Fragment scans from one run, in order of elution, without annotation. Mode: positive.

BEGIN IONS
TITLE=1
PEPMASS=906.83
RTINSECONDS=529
226.95 100
362.93 59
430.91 48
702.86 39
634.88 32
770.85 31
227.95 21
294.94 16
301.22 15
134.09 15
803.88 15
904.36 15
158.96 15
499.91 15
702.66 15
429.35 14
159.61 14
540.78 14
703.91 14
798.70 14
369.13 13
491.93 13
733.45 13
244.93 12
331.25 12
767.48 12
838.53 12
703.86 12
END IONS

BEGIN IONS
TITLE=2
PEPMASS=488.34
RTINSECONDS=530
488.33 100
375.21 15
219.18 13
486.50 11
210.12 8
200.96 8
220.18 8
173.08 7
488.51 7
280.29 7
158.96 7
477.87 7
45.55 6
226.95 6
270.32 6
354.79 6
488.42 6
110.06 6
216.92 6
269.87 6
486.35 6
283.83 6
431.40 6
294.19 6
419.11 6
420.89 6
319.15 5
431.28 5
END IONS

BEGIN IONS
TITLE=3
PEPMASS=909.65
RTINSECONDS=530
909.65 100
226.95 93
634.88 38
430.91 36
362.93 30
702.86 27
770.86 18
498.91 17
634.95 15
838.83 14
772.83 12
771.86 12
657.16 11
434.87 10
246.98 10
360.32 9
155.96 9
243.96 9
636.80 9
303.90 8
566.89 8
895.59 8
906.68 8
242.92 8
294.93 8
298.97 8
642.03 8
838.67 8
END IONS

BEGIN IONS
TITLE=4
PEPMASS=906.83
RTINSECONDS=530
226.95 100
362.93 52
770.85 48
634.87 43
430.91 40
158.96 30
498.89 26
294.94 25
566.90 25
702.85 24
649.67 18
703.89 15
284.91 14
227.06 14
227.95 13
242.94 13
354.87 13
458.13 13
568.90 12
608.30 12
775.43 12
249.18 12
336.93 12
363.94 11
904.70 11
184.89 11
228.95 11
244.96 11
END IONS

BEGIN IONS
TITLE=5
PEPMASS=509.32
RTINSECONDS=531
509.32 100
509.58 21
270.32 5
471.11 4
229.24 4
507.32 4
413.26 3
509.42 3
256.26 2
375.96 2
135.09 2
462.99 2
188.11 2
306.91 2
507.01 2
140.08 2
493.51 2
358.78 2
442.26 2
499.38 2
507.80 2
427.99 2
362.93 2
439.14 2
506.33 2
355.16 2
210.11 2
229.95 2
END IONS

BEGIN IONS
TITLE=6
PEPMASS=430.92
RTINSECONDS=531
226.95 100
158.96 18
431.28 11
429.31 10
294.94 8
93.39 5
393.37 5
311.29 5
170.15 4
431.17 4
428.31 4
320.29 4
429.25 4
213.01 4
281.16 4
END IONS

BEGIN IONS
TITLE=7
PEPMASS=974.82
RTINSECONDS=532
226.95 100
362.93 35
702.87 21
430.92 19
566.89 19
770.86 17
974.82 16
363.94 13
294.94 12
158.96 12
838.83 12
634.88 12
221.51 10
635.88 10
337.01 10
847.27 10
435.90 9
703.92 9
530.83 8
242.94 8
704.90 8
740.36 8
909.66 8
353.18 8
437.19 8
292.93 7
353.10 7
430.98 7
END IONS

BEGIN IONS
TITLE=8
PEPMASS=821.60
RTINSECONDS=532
821.60 100
226.95 23
156.34 9
267.10 8
357.15 8
268.97 7
270.28 7
243.94 6
294.94 6
821.72 6
749.50 6
233.88 6
524.83 6
614.73 6
537.56 6
683.06 6
494.55 6
818.92 6
135.05 6
270.98 6
478.89 6
651.32 6
430.92 6
783.71 6
158.96 5
362.92 5
465.22 4
819.11 4
END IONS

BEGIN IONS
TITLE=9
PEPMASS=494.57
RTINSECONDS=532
494.57 100
226.95 11
158.96 3
362.92 2
242.28 2
195.13 2
430.91 2
494.70 1
455.13 1
270.31 1
211.12 1
294.95 1
210.13 1
271.31 1
467.85 1
492.52 1
162.94 1
184.89 1
223.16 1
373.79 1
351.83 1
490.84 1
213.14 1
491.24 1
172.11 1
415.73 1
490.79 1
250.07 1
END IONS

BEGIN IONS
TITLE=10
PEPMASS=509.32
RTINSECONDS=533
509.55 100
509.31 83
509.58 78
367.26 19
226.95 19
227.95 18
506.56 18
203.07 16
507.54 15
500.39 15
492.54 14
502.88 13
509.11 13
506.02 13
312.16 12
424.42 12
507.31 12
185.89 12
256.31 11
224.94 11
270.28 11
298.21 11
438.78 11
306.90 10
END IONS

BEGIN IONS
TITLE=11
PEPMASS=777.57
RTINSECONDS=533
777.57 100
226.95 18
362.92 6
233.04 6
495.62 6
540.88 6
500.90 5
158.97 5
361.31 5
430.92 5
642.09 5
115.07 5
607.56 5
720.72 5
439.20 5
707.47 5
773.54 5
353.01 4
397.08 4
402.95 4
460.15 4
708.96 4
306.89 4
512.80 4
242.93 4
294.94 4
442.30 4
498.89 4
END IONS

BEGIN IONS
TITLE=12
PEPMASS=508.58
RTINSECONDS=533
508.58 100
306.89 12
184.89 11
257.26 8
476.81 8
371.17 7
60.49 7
284.30 7
494.55 7
264.92 7
505.31 7
464.89 6
222.96 6
228.15 6
240.28 6
102.15 6
505.52 6
440.94 6
492.54 6
189.34 6
220.92 6
256.30 6
465.22 6
506.57 6
477.30 5
256.27 5
226.95 5
441.29 5
END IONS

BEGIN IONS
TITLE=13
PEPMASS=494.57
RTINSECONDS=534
494.57 100
226.95 11
158.96 3
362.93 3
294.94 1
381.29 1
430.93 1
81.45 1
352.92 1
382.31 1
470.61 1
397.17 1
402.03 1
307.25 1
472.36 1
473.79 1
243.18 1
472.85 1
122.00 1
270.32 1
454.71 1
363.78 1
351.27 1
357.14 1
283.19 1
491.24 1
243.28 1
212.23 1
END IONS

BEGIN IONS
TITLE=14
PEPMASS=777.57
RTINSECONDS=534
777.57 100
226.95 25
495.60 10
447.11 10
522.60 10
163.08 9
200.96 9
378.91 9
740.22 8
775.53 8
243.94 8
587.32 8
305.89 8
777.65 8
158.96 7
294.94 7
472.94 7
777.23 7
230.92 7
371.17 7
774.13 7
774.90 7
775.86 7
270.89 7
320.85 7
436.27 7
503.91 7
682.74 7
END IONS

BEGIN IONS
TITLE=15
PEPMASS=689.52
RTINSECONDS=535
689.52 100
687.45 16
686.43 14
226.95 11
685.43 10
685.57 10
552.53 6
686.52 6
420.89 6
329.24 6
687.51 6
367.19 6
106.95 5
686.95 5
92.90 5
362.93 5
570.06 5
263.12 5
488.57 5
488.98 5
137.06 5
289.91 5
316.90 5
430.91 4
680.49 4
686.71 4
284.81 4
361.21 4
END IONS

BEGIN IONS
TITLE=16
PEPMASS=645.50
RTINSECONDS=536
645.49 100
226.95 18
371.16 10
322.98 10
158.96 9
320.89 9
292.25 9
642.42 9
545.56 8
613.58 8
219.29 8
515.89 8
243.93 7
320.86 7
451.94 7
306.89 6
362.93 6
513.05 6
643.39 6
371.89 6
642.91 6
388.85 5
509.12 5
566.88 4
END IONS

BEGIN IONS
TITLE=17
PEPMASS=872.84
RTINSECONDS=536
226.95 100
566.89 34
362.92 33
634.88 19
200.95 15
635.89 10
853.32 10
498.90 10
870.78 10
525.86 9
158.96 9
235.13 9
771.36 9
261.13 9
295.95 9
431.91 9
494.57 9
596.95 9
817.82 9
838.82 8
227.95 8
312.95 8
420.82 8
818.25 8
376.92 8
389.16 8
434.89 8
512.84 8
END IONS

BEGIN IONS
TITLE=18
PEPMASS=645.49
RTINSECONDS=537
645.49 100
226.95 36
642.92 10
243.94 9
362.93 8
381.29 8
618.75 6
643.89 6
310.91 6
214.64 6
158.96 5
172.11 5
642.43 5
443.32 5
442.87 5
490.76 5
575.64 5
576.40 5
242.93 5
437.75 5
444.83 5
403.90 5
562.86 5
645.41 5
149.01 4
438.86 4
454.87 4
473.10 4
END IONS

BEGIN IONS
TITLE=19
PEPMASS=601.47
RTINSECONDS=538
601.47 100
226.95 60
362.92 25
430.91 17
158.97 17
566.89 15
598.90 12
599.41 12
598.40 8
227.95 8
498.90 7
416.75 6
468.23 6
598.59 6
592.04 5
583.41 5
601.56 5
49.42 5
495.57 5
599.15 5
128.15 5
218.92 5
532.38 5
188.10 5
601.40 5
506.58 4
601.32 4
437.89 4
END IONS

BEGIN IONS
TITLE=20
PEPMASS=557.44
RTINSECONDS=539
557.44 100
555.85 24
554.87 17
362.94 11
158.96 9
526.84 9
151.14 8
430.91 8
539.69 8
302.83 7
557.37 7
291.17 7
352.99 7
491.10 7
352.90 6
532.35 6
478.75 6
515.94 6
216.92 6
554.59 5
226.95 5
554.37 5
555.42 5
420.89 4
555.37 4
END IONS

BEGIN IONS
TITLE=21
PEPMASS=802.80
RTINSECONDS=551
226.95 100
430.91 30
158.96 19
362.93 15
228.96 14
294.94 13
498.90 12
566.89 9
355.16 8
155.35 7
530.85 7
281.97 7
634.88 7
500.90 7
636.92 7
378.91 7
195.02 6
758.72 6
210.02 6
254.29 6
282.89 6
633.41 6
496.93 6
536.97 6
356.89 6
363.93 6
372.98 6
702.84 6
END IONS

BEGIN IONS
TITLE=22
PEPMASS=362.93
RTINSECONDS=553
226.95 100
158.96 65
360.33 19
361.33 16
363.25 11
363.18 11
361.15 10
236.14 6
139.78 6
184.89 6
121.21 6
59.84 5
360.41 5
226.59 5
281.30 5
361.28 5
360.93 4
301.04 4
227.96 4
361.23 3
END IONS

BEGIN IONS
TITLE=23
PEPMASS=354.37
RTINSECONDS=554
354.37 100
284.30 26
266.29 17
285.30 14
148.93 8
352.35 8
354.33 8
284.81 8
284.34 7
312.33 7
154.16 7
332.33 7
77.42 7
337.34 7
254.29 6
310.31 6
167.16 6
268.30 6
84.74 6
354.27 6
216.92 4
END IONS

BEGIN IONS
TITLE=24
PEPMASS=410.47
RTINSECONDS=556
410.47 100
371.16 11
110.06 7
333.30 7
259.92 7
349.33 7
228.74 6
166.09 6
366.36 6
408.21 6
107.97 5
407.18 5
408.81 5
158.19 5
280.30 5
358.89 5
410.25 5
410.32 4
END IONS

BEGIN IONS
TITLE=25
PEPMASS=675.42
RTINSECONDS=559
675.42 100
146.11 16
268.96 13
158.97 11
228.95 9
293.21 9
404.83 9
404.91 9
263.13 9
592.34 9
660.95 9
252.87 9
642.73 9
673.44 8
278.24 8
511.59 8
226.95 8
238.95 8
473.92 8
607.91 8
670.52 8
218.12 7
337.12 7
665.81 7
343.13 7
472.89 7
546.44 7
609.03 7
END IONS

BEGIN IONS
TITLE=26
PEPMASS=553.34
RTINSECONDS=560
497.28 100
498.28 49
441.22 12
499.29 10
442.23 5
226.95 5
553.34 4
265.17 4
550.63 4
551.64 3
497.47 3
255.29 3
311.29 3
371.03 3
338.86 3
420.84 3
439.04 3
541.79 3
230.93 3
399.33 3
236.03 2
323.38 2
385.16 2
158.96 2
212.24 2
430.91 2
483.59 2
255.06 2
END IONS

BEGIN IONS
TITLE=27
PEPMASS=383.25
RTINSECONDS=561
342.22 100
344.22 37
343.22 33
245.13 22
317.21 15
381.30 13
383.29 13
217.10 12
315.21 12
130.16 9
173.04 9
147.00 8
147.94 8
231.12 8
137.01 8
133.97 7
147.02 7
338.96 7
261.15 7
287.18 7
258.12 7
296.32 7
287.13 7
343.28 7
229.10 6
383.34 6
345.22 6
381.24 6
END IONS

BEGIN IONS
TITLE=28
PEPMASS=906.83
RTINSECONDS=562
226.95 100
362.92 38
634.86 26
158.96 19
770.85 16
566.88 16
702.86 15
430.91 15
838.82 14
227.96 14
294.93 11
820.10 10
369.17 10
268.96 10
637.07 10
364.94 9
891.72 9
903.61 9
524.83 9
838.87 8
193.08 8
454.86 8
405.80 8
498.90 8
573.16 8
771.86 8
503.30 7
539.39 7
END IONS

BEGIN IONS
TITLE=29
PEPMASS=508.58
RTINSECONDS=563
508.58 100
374.89 14
493.57 11
506.53 10
256.26 10
257.31 9
502.84 9
469.02 8
252.87 7
354.27 7
493.47 7
508.70 7
226.95 7
301.17 7
467.13 7
159.97 7
270.32 7
453.78 6
505.51 6
492.55 5
END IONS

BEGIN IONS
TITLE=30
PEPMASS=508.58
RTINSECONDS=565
508.58 100
492.55 12
471.11 11
508.48 10
268.31 9
54.92 8
270.32 8
505.31 8
506.57 8
257.30 8
284.29 7
415.76 7
226.95 7
489.48 7
444.86 7
306.18 7
439.13 7
441.29 6
END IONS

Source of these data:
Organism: Cyanobacteria
Instrument: maXis
Preparation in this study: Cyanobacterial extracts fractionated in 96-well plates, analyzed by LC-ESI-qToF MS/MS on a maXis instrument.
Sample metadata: method: LC-ESI-qToF MS/MS, maXis
Study: Cyanobacteria
Accession: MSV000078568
